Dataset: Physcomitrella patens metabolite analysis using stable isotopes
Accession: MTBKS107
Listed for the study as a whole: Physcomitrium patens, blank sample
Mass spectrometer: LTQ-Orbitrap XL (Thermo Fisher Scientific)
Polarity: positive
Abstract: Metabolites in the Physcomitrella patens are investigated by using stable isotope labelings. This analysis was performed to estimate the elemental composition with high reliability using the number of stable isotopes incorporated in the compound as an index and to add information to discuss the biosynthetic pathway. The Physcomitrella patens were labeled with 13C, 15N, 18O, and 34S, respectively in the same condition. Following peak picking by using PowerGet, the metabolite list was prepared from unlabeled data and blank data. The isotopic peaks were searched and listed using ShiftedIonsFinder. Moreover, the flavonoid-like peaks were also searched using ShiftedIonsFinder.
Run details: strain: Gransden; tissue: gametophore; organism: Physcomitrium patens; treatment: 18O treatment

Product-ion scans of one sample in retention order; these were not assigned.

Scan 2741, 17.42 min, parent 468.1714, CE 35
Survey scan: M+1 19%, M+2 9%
184.1353   3%
202.0994   8%
220.1362   100%
382.1955   1%
424.1865   5%
450.1172   8%

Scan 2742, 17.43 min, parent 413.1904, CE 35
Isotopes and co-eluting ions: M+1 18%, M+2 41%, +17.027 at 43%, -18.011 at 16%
165.2021   8%
254.9928   2%
333.2594   4%
351.2241   1%
359.3012   3%
377.1190   24%
395.0240   100%

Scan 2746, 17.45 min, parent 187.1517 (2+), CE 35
58.0774   20%
59.0313   22%
60.0666   16%
120.1412   2%
129.6673   2%
145.9957   2%
157.7822   8%
201.2359   4%
216.2503   11%
217.2817   2%
218.3459   3%
224.2933   2%
244.2591   5%
286.2400   100%
287.2332   21%
288.2675   2%
300.2448   7%
301.3673   2%
302.2446   2%
314.2844   41%
315.2311   12%
316.3197   7%

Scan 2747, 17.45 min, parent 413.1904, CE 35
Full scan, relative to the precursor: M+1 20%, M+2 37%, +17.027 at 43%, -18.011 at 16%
165.0462   9%
333.1951   2%
350.7802   1%
359.2889   3%
369.3701   2%
377.1234   29%
392.9148   2%
394.9926   100%
404.4655   1%

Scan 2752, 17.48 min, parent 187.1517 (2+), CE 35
58.0307   18%
59.1181   18%
60.0816   15%
72.0342   2%
120.1254   3%
129.8080   1%
146.0183   7%
157.6785   10%
201.3148   2%
216.2320   14%
217.2388   2%
218.2916   3%
244.2532   5%
286.1716   100%
287.3570   18%
288.2969   2%
300.2965   8%
301.3395   1%
302.4028   2%
314.2810   37%
315.3398   12%
316.2914   6%

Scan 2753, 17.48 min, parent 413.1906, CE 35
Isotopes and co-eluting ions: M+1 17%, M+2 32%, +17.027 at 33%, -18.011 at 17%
162.8530   1%
165.1718   9%
333.0595   3%
359.1495   2%
377.1014   23%
395.0261   100%
404.0880   3%

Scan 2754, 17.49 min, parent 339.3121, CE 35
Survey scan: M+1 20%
210.1635   45%
252.3013   11%
280.2486   100%
321.1086   1%
323.1716   1%

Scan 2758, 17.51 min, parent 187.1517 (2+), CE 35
58.0567   21%
59.0836   19%
60.0280   16%
96.9823   2%
114.9987   3%
120.0600   3%
125.0222   3%
142.9767   3%
144.0854   4%
146.0107   40%
157.8092   10%
201.2834   3%
216.1996   13%
218.3272   2%
244.1801   5%
272.2641   4%
286.2385   100%
287.2854   23%
300.2704   9%
314.2682   42%
315.2341   15%
316.2614   5%

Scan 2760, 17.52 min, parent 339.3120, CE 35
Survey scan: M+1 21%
210.1845   45%
252.2650   10%
280.2290   100%
321.0226   2%
323.1302   2%

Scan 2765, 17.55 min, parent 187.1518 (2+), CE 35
58.0988   6%
59.0562   6%
60.0576   3%
97.0404   1%
115.0667   2%
124.9887   2%
143.0116   1%
144.0913   12%
146.0897   100%
157.7752   3%
170.1452   3%
216.2720   3%
244.1658   1%
272.1766   15%
273.2964   3%
286.2031   22%
287.2400   4%
300.2826   2%
302.3202   1%
314.2614   8%
315.3340   3%
316.3793   2%

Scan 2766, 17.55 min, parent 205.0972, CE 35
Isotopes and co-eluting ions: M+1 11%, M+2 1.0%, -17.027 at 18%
188.2226   100%

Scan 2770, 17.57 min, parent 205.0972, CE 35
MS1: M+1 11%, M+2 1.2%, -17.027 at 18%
188.1352   100%

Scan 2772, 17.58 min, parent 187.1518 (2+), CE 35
58.0497   3%
58.9878   4%
144.1612   10%
146.0410   100%
170.1649   3%
216.2240   1%
272.1909   21%
273.2816   4%
286.2707   3%
314.2784   2%

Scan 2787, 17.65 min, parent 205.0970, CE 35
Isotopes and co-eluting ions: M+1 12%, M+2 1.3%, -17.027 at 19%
188.1198   100%

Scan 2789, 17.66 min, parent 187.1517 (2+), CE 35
58.1037   8%
59.0817   9%
144.0685   11%
146.0558   100%
170.1476   4%
216.1674   2%
272.2113   59%
273.2865   11%
286.3304   1%
302.3158   1%
314.3280   1%
316.3177   1%

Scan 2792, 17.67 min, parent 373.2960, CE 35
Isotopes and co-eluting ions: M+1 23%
286.2717   3%
314.2874   100%
315.2903   19%

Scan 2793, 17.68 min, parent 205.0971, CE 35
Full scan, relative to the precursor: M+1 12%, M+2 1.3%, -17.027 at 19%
188.1050   100%

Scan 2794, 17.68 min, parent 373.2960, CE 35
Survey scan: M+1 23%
244.2177   1%
245.2677   2%
286.3441   1%
287.3530   3%
314.3270   35%
315.2676   100%
364.8943   1%

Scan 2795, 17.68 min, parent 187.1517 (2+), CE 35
58.0501   9%
59.0681   9%
60.1615   1%
144.1932   10%
146.0828   100%
170.1377   3%
216.1778   2%
272.1849   69%
273.2903   13%
286.3242   1%
302.3835   2%
314.2483   1%
316.4096   1%

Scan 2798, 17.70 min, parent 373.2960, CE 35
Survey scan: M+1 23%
244.2519   3%
286.2481   3%
314.2537   100%
315.3888   19%

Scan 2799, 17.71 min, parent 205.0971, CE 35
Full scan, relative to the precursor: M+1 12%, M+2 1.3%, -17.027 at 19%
188.2236   100%

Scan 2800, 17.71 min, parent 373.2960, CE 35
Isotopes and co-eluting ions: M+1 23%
244.2283   1%
245.2758   2%
314.2713   23%
315.2844   100%
364.8463   2%

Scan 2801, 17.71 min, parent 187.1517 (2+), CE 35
58.0641   10%
59.0411   10%
60.1527   2%
114.8991   1%
144.1694   9%
146.0415   100%
170.1601   3%
216.2115   3%
272.2230   69%
273.2574   14%
286.2263   2%
302.2307   2%
314.2793   4%

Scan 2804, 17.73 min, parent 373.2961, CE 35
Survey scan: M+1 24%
244.1951   3%
286.3144   3%
314.2534   100%
315.3378   17%

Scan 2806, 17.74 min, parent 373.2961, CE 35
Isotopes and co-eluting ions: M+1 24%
244.2557   4%
286.3385   2%
314.3313   58%
315.2507   100%
364.8711   3%

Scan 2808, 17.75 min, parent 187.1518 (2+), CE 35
58.0552   10%
59.0954   10%
60.0212   2%
97.0770   1%
114.9978   3%
125.0012   2%
143.0630   2%
144.1220   11%
146.0440   100%
170.1980   3%
216.2619   2%
272.2392   65%
273.2155   11%
286.1838   4%
302.3087   2%
314.3400   3%
315.2014   1%

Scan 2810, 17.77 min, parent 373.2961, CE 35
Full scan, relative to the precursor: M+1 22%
244.2359   5%
286.2996   4%
314.2672   100%
315.3390   17%
363.9404   1%

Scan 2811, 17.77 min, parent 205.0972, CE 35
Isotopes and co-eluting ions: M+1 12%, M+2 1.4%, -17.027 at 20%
188.0816   100%

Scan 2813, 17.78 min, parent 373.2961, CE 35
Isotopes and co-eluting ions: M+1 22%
244.1966   3%
287.2949   4%
314.2111   20%
315.2685   100%
355.9870   2%

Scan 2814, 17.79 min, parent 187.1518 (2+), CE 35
58.0667   8%
59.0611   8%
60.1588   2%
97.0477   2%
114.9242   3%
125.0620   4%
129.0757   1%
143.0965   4%
144.2383   9%
146.0285   100%
157.7209   1%
163.9871   1%
170.0512   3%
216.3313   3%
272.2237   58%
273.2759   9%
286.2660   5%
302.2695   2%
314.2152   2%
315.2717   2%

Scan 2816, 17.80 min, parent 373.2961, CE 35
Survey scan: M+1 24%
244.2845   6%
286.2436   3%
314.2576   100%
315.3012   18%
356.1936   1%
363.6743   2%
364.8689   1%

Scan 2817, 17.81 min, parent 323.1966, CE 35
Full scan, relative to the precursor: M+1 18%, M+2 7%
136.1097   97%
144.1372   2%
159.1451   10%
162.0778   70%
165.1743   21%
172.0014   2%
173.1560   2%
180.1693   6%
182.1173   56%
193.0340   2%
208.0666   79%
218.1957   38%
222.1835   7%
236.1196   100%
246.1143   1%
264.2809   10%
277.1327   16%
282.0715   1%
287.0873   1%
300.3403   1%
305.2264   9%
317.0451   1%

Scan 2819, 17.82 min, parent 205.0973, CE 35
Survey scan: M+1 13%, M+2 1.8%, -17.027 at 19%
188.0984   100%
190.0572   2%

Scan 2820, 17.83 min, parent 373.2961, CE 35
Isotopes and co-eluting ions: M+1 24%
245.1795   7%
287.3390   4%
304.3483   3%
305.3563   2%
313.1989   3%
315.3096   100%
341.7464   1%
342.7244   1%
350.7846   2%
351.8552   4%
356.1615   4%
358.1436   1%

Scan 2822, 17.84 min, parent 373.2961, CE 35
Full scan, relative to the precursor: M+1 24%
244.2555   10%
245.2549   2%
286.2498   4%
314.2717   100%
315.2761   19%
354.0852   1%
356.1665   2%
362.7234   3%
363.7912   4%
364.8224   4%

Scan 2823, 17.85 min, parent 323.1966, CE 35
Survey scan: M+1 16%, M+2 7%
119.1124   7%
123.1155   3%
136.1595   93%
144.1782   4%
147.1898   2%
159.1002   14%
162.0994   82%
165.1183   26%
172.0556   5%
180.0933   7%
182.0470   61%
208.0901   88%
218.2263   33%
222.1936   6%
236.1846   100%
257.2678   5%
264.0165   13%
277.1163   15%
281.9835   5%
287.0991   2%
305.2001   14%
306.1722   2%

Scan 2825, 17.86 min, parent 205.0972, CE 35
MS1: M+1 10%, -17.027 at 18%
159.1632   1%
164.1436   2%
177.1539   1%
187.0855   2%
188.0910   100%
189.9151   5%

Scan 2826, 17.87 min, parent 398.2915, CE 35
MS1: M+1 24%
210.2588   1%
255.2645   1%
267.2325   2%
283.2010   50%
310.7159   1%
311.3329   25%
339.1895   100%
356.8019   1%
362.8905   1%
380.3736   3%
388.8379   4%
389.7127   2%

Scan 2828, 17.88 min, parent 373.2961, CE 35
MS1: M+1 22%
244.1757   12%
245.2683   2%
286.3191   5%
314.3037   100%
315.3000   19%
349.8915   3%
350.8854   5%
351.8382   2%
354.1301   1%
355.1932   1%
356.1529   2%
357.0976   1%
362.7345   3%
363.8451   5%
364.8484   3%

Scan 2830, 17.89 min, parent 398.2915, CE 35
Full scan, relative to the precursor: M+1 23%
255.1833   2%
267.2624   2%
283.1930   53%
311.3577   22%
335.1952   1%
339.1917   100%
345.2233   1%
357.1609   1%
362.3453   1%
363.2343   1%
380.1221   2%
387.7166   2%
388.8078   9%
389.7628   3%

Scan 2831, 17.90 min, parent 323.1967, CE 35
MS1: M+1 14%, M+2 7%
119.1297   9%
136.1395   100%
159.1966   19%
162.1800   66%
165.1819   22%
180.0999   5%
182.1197   44%
193.9391   6%
208.1837   73%
218.1855   31%
222.1512   5%
236.2343   82%
245.9691   6%
263.9893   27%
277.1262   27%
279.2130   8%
281.1638   7%
281.9865   17%
295.0904   7%
305.2250   67%
306.3014   7%
314.3017   11%

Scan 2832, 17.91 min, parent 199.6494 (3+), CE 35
72.1254   2%
74.0807   19%
100.0014   5%
117.1511   2%
126.1565   7%
127.0348   2%
130.1025   43%
131.1584   3%
153.1557   1%
157.9382   28%
158.9888   100%
163.1137   1%
176.8818   5%
179.0820   1%
181.0789   5%
181.9874   1%
183.9286   1%
210.2121   30%
211.1752   2%
240.2566   4%
269.2077   2%
327.2032   3%

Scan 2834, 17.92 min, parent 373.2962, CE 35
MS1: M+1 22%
244.2529   13%
245.2579   2%
286.2852   4%
312.3230   1%
314.2866   100%
349.7514   3%
350.7256   5%
351.7601   3%
354.0691   2%
356.1590   3%
357.1319   1%
362.6620   2%
363.8689   5%
364.9086   2%

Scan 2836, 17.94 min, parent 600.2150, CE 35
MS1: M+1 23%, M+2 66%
220.2230   2%
382.3447   1%
424.3148   16%
468.1160   100%
514.3267   2%
556.2271   9%

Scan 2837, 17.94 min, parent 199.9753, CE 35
74.0834   7%
126.1700   2%
130.1309   11%
159.0596   100%
176.8658   4%

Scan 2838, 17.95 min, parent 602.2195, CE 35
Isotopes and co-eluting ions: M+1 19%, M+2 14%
222.2501   2%
354.2866   1%
424.2963   1%
425.6926   3%
426.3223   12%
468.2447   10%
470.1599   100%
516.3878   1%
558.2140   10%
584.3994   1%

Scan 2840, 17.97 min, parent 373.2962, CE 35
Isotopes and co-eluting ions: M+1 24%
216.2072   1%
286.2643   5%
314.2997   100%
315.2813   22%
326.9870   1%
332.0146   1%
351.7374   2%
354.2907   2%
355.2393   1%
356.1920   3%
357.2164   2%
362.7641   1%
365.2584   1%

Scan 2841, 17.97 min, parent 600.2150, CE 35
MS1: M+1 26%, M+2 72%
220.1286   3%
352.2593   1%
424.3015   15%
468.1594   100%
556.3076   8%
582.2444   1%

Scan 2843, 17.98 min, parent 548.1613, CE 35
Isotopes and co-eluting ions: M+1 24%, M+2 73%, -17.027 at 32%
230.7434   3%
264.9619   1%
307.3547   1%
394.8303   87%
412.7411   3%
461.2286   2%
471.6888   1%
501.9696   2%
504.2196   2%
511.4112   5%
512.5350   33%
513.1860   46%
518.1580   1%
520.6354   2%
525.4494   1%
530.0854   34%
530.9048   100%
539.0137   4%

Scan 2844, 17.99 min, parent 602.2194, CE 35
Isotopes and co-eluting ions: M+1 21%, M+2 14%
384.2352   1%
424.1744   1%
426.2576   14%
468.2347   4%
470.2495   100%
516.3187   1%
530.8051   1%
558.2200   10%
560.4130   1%
584.2098   5%
592.4360   2%
593.2424   1%

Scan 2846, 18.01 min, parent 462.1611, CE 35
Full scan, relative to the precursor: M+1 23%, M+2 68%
147.0991   100%
148.0971   5%
265.0787   1%
281.7764   9%
282.7307   82%
283.8829   2%
416.0940   1%
417.1819   1%
442.3612   3%
443.1684   2%
444.1176   5%
444.9984   3%
451.9430   1%

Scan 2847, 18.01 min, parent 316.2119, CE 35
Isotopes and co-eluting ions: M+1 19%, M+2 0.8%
159.1976   5%
176.1181   12%
216.1756   100%
260.1205   4%
298.0923   1%

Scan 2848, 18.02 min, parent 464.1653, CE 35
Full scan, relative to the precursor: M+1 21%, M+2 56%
147.0388   85%
148.0886   5%
149.0765   61%
267.1987   1%
279.2760   1%
282.6997   9%
284.0061   21%
284.7560   100%
378.4436   1%
419.1103   1%
444.2323   4%
446.1222   9%
454.9906   2%

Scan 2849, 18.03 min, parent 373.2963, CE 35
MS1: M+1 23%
244.2138   18%
286.2808   5%
303.2813   1%
314.2667   100%
326.9998   2%
355.0618   1%
357.2010   1%
363.7271   6%
364.6504   4%

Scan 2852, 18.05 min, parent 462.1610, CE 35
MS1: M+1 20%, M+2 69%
147.1128   100%
148.1215   2%
265.1285   1%
281.8576   11%
282.7238   79%
283.7732   2%
416.0443   1%
442.1735   1%
443.1016   2%
444.3269   3%

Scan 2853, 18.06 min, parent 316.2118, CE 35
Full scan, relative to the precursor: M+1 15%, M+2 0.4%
176.2110   11%
184.1949   2%
216.1266   100%
260.2804   5%
298.2218   1%

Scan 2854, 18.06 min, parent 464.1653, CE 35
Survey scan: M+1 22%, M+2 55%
147.0641   100%
148.0747   5%
149.0977   69%
267.1588   2%
282.7602   18%
284.1078   25%
284.8382   91%
301.7592   1%
378.0937   1%
444.3301   2%
445.2938   2%
446.2387   7%
455.1636   3%

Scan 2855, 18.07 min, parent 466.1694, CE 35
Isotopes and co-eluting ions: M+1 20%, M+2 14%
147.1448   12%
149.0755   100%
151.0714   2%
285.7869   8%
286.7929   85%
349.1631   1%
380.1036   3%
422.2086   1%
446.1715   4%
448.0139   7%
457.1953   1%

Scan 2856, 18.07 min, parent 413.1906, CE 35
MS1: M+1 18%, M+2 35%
125.1689   7%
127.1548   18%
129.1500   5%
145.1868   38%
147.0611   28%
163.0711   5%
165.0826   67%
248.9478   6%
251.0436   5%
333.1557   18%
339.0344   3%
351.1164   6%
353.6742   4%
357.2991   3%
359.1118   5%
375.1075   9%
376.9762   56%
392.8610   8%
395.0640   100%
396.0979   2%
397.0318   2%
404.1111   10%

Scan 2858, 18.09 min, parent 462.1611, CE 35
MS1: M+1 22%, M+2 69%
147.0881   100%
148.0838   5%
265.0653   1%
281.8174   9%
282.7128   86%
283.9106   3%
415.1442   1%
416.0821   1%
442.2009   3%
443.1075   3%
444.2643   7%

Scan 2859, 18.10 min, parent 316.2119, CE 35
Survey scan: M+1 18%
159.1227   4%
176.1185   10%
184.1661   3%
216.1206   100%
260.2075   4%
298.1760   1%

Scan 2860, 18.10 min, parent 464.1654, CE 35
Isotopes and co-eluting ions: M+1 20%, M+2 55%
147.0923   99%
148.1054   4%
149.1555   75%
267.1760   1%
279.1392   1%
282.7461   16%
284.0448   25%
284.8772   100%
317.1266   1%
378.0199   2%
402.9467   1%
428.0852   1%
444.2380   8%
446.0962   23%
447.0252   2%
453.7664   2%
455.0047   1%

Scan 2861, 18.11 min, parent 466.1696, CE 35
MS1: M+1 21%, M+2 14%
147.0293   16%
149.0945   100%
151.1271   1%
172.0851   1%
262.1387   1%
279.3312   2%
283.0833   1%
284.0630   1%
284.7672   8%
287.1287   31%
303.9756   2%
320.1139   1%
349.1314   2%
380.2119   5%
394.7767   1%
402.4058   1%
422.1268   2%
427.6976   1%
444.3839   2%
446.2510   8%
448.1068   39%
456.7220   5%
